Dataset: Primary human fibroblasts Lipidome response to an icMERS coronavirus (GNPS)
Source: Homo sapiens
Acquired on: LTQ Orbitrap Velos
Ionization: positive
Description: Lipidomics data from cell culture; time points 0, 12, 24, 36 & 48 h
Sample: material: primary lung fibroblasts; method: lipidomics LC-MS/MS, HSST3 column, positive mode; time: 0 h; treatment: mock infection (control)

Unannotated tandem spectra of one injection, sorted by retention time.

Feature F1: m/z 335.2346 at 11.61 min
317.2827 100
303.2485 67
265.2033 44
277.2451 7
299.2798 7
233.1642 6
217.2100 4
318.3430 4
293.2741 3
123.1441 3
237.1036 3
279.2639 3

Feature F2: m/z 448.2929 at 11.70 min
390.2853 100
430.3163 31
431.3087 23
432.2445 15
392.4609 7
388.3101 5
416.3745 4
413.1582 4
371.3369 4
429.4936 3
363.2267 3
346.2695 3

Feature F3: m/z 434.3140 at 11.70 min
98.9844 100
376.2572 26
416.2726 15
139.0715 11
99.0440 9
211.8718 9
106.8997 8
208.9530 8
119.1083 8
348.0192 7
204.9578 7
215.0656 7
129.0702 6
167.0622 6
123.9698 6
94.9118 6
260.7823 6

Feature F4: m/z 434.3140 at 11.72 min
322.9540 100
416.3394 75
417.2945 57
321.0752 32
324.9405 29
376.3730 22
322.0262 17
324.0028 16
211.1122 16
399.3590 14
350.3508 11
374.2687 11
371.3481 8
319.0521 8
398.4148 7
362.3915 6
320.2250 6
378.3723 5

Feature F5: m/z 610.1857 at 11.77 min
355.0701 100
285.0098 37
221.0843 29
299.0619 24
149.0450 19
239.0948 19
281.0513 14
400.9848 13
415.0369 10
418.9953 9
344.9763 6
167.0556 6
266.9989 4

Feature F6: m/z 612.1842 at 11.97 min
357.0677 100
285.0097 89
287.0069 77
149.0450 65
355.0699 62
221.0842 61
299.0616 45
239.0947 42
286.0098 39
301.0594 36
356.0705 36
402.9825 32
281.0515 25
223.0803 22
420.9929 21
283.0481 19
167.0554 19
222.0845 18

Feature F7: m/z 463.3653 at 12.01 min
446.1819 100
445.3725 94
376.3000 48
405.3657 22
403.3530 19
418.3621 18
454.9200 18
427.3806 15
404.4086 12
431.4225 8
419.1967 8
375.3635 6
428.3214 6
390.3988 6
407.2280 5
237.2040 5
351.2943 5
123.1251 5

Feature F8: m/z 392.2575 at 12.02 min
308.1865 100
307.1840 51
374.2442 16
306.1820 16
195.1217 4
137.9376 4
269.1679 4
106.9385 4
260.7726 4
158.1225 4
167.0606 3

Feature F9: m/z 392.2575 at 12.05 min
374.2820 100
308.2184 30
307.2341 28
306.2286 8
290.1809 5
375.1876 3
309.1406 3

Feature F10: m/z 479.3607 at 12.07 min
392.3027 100
461.3372 32
462.3548 20
419.3042 12
421.3214 7
447.1725 7
433.4030 6
443.3133 5
391.4652 4
393.1086 4
435.2910 3
420.2423 3

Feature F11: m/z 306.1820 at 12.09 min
288.2525 100
223.1782 69
222.1312 43
289.1916 35
278.2118 14
260.2729 9
232.0431 8
287.2453 7
179.2016 7
269.8638 7
163.2087 6
136.1230 6
249.1935 5
135.1313 5
261.2193 5
155.1391 5
153.0238 5
264.2263 4

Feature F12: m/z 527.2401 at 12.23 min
233.1507 100
265.1761 21
277.1762 15
295.1846 12
245.1508 9
123.0408 8
195.1007 8
509.9696 8
492.9611 7
146.9738 6
209.0766 6
106.8945 6
408.6813 6
176.9585 6
172.8270 5
384.9692 5
328.8382 5
150.8830 5

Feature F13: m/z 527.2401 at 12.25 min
509.3845 100
497.4232 80
495.2988 72
510.2873 66
469.3922 30
467.3372 28
437.2508 21
439.4142 21
471.3030 21
425.4226 21
491.2399 16
453.3024 15
409.4084 13
483.4671 12
427.5066 12
387.2337 12
327.3327 11
395.1835 10

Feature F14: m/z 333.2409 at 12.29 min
233.1989 100
315.2703 82
287.2784 10
303.3405 10
275.3322 9
273.3094 8
149.0937 7
297.2493 6
291.2631 5
255.1323 5
316.2601 5
151.1594 4
211.2604 4
234.1674 3
305.3266 3
195.2088 3

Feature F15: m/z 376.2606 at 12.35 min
358.3109 100
359.2441 55
293.1993 48
306.2444 41
292.1785 30
341.1311 16
302.2751 16
316.2502 10
340.1202 9
331.1886 9
299.2886 9
318.3677 7
291.1334 7
294.3148 7
319.2903 5
222.2162 5
301.2548 5

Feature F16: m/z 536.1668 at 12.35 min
299.0619 100
281.0513 58
149.0449 51
415.0367 44
344.9765 21
359.0287 16
167.0555 14
221.0843 10
223.0635 9
341.0179 8
239.0948 7
326.9659 4
225.0428 3

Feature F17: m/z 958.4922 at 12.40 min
201.1120 100
111.0441 84
129.0546 73
323.1391 68
183.1015 44
132.0444 39
101.0598 24
255.1590 14
335.1374 12
147.0654 11
150.0551 8
269.0926 6
341.1493 5
535.2526 4
690.0298 3

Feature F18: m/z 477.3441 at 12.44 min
390.2461 100
459.3068 26
460.2724 16
445.2574 13
468.8077 11
417.2201 10
469.4501 5
419.3792 4

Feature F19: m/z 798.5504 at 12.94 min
133.0860 100
277.2167 45
278.2198 41
233.1901 39
234.1934 28
134.0894 28
121.0649 22
177.1121 19
147.0806 17
227.2005 17
279.2229 16
165.0912 15
90.0633 15
235.1966 12
131.0703 12
166.0945 9
694.2670 8
148.0837 7

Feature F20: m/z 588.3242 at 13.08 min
571.2964 100
135.0805 43
136.0839 23
286.1522 16
326.1835 16
327.1864 13
285.1487 11
287.1549 10
325.1801 8
133.0649 7
421.2280 6
173.0960 4
420.2255 4
137.0871 3
134.0681 3

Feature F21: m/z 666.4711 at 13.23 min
133.0860 100
233.1900 60
234.1932 53
278.2197 45
121.0648 44
277.2164 42
134.0893 31
147.0804 27
279.2227 26
165.0910 26
235.1965 23
122.0682 19
90.0631 18
166.0944 14
148.0838 14
177.1120 11
149.0957 11
135.0900 8

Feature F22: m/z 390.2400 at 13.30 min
306.2114 100
307.1397 20
362.2587 6
223.0688 4

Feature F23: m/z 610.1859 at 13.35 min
285.0098 100
355.0702 97
299.0620 51
221.0843 50
149.0450 48
239.0949 37
281.0514 28
400.9850 25
418.9955 19
344.9766 15
167.0555 15
266.9992 11
415.0366 8
103.0391 8
225.0430 7
359.0283 4
268.9784 4

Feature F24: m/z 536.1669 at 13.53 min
299.0618 100
281.0512 55
149.0449 51
415.0366 38
344.9763 24
167.0554 16
359.0287 16
221.0842 9
223.0635 9
341.0178 7
227.2004 7
239.0947 6
326.9658 5
225.0426 4

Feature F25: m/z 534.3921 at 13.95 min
133.0862 100
517.3646 72
405.2393 67
278.2198 42
134.0895 41
404.2365 41
279.2231 41
277.2170 35
165.0913 34
177.1123 33
166.0946 21
135.0902 20
178.1156 19
121.0650 18
210.1206 16
209.1175 16
233.1905 16
323.2491 15

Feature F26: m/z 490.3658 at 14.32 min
133.0859 100
165.0909 65
431.2163 62
121.0647 55
361.2119 51
279.2225 50
278.2197 42
166.0942 41
134.0892 35
277.2166 31
122.0682 29
104.1071 29
234.1936 23
360.2095 23
233.1896 23
235.1962 20
90.0630 19
209.1175 18

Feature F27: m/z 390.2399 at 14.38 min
306.1998 100
307.1559 18
362.2533 6
223.1094 3

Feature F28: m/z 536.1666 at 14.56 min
299.0622 100
149.0451 62
281.0515 54
344.9769 34
167.0556 20
359.0291 13
415.0370 12
221.0845 11
225.0431 9
223.0639 7
341.0185 7
239.0951 7
326.9660 6
147.0658 3
355.0706 3

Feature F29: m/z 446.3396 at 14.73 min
317.1860 100
316.1838 64
133.0860 44
165.0911 28
166.0945 24
134.0892 23
429.3124 21
121.0649 21
279.2229 20
210.1206 15
315.1798 14
122.0682 12
209.1177 10
135.0902 9
277.2164 9
278.2188 9
167.0970 8
177.1123 7

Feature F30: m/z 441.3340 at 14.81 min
423.3539 100
424.3755 50
381.2259 35
269.2701 18
309.2422 17
395.3787 15
409.2845 15
405.3094 14
353.1264 13
283.2706 11
363.2973 10
433.0559 10
311.1846 9
383.3569 9
325.2390 9
385.3167 9
321.3320 8
406.4936 8
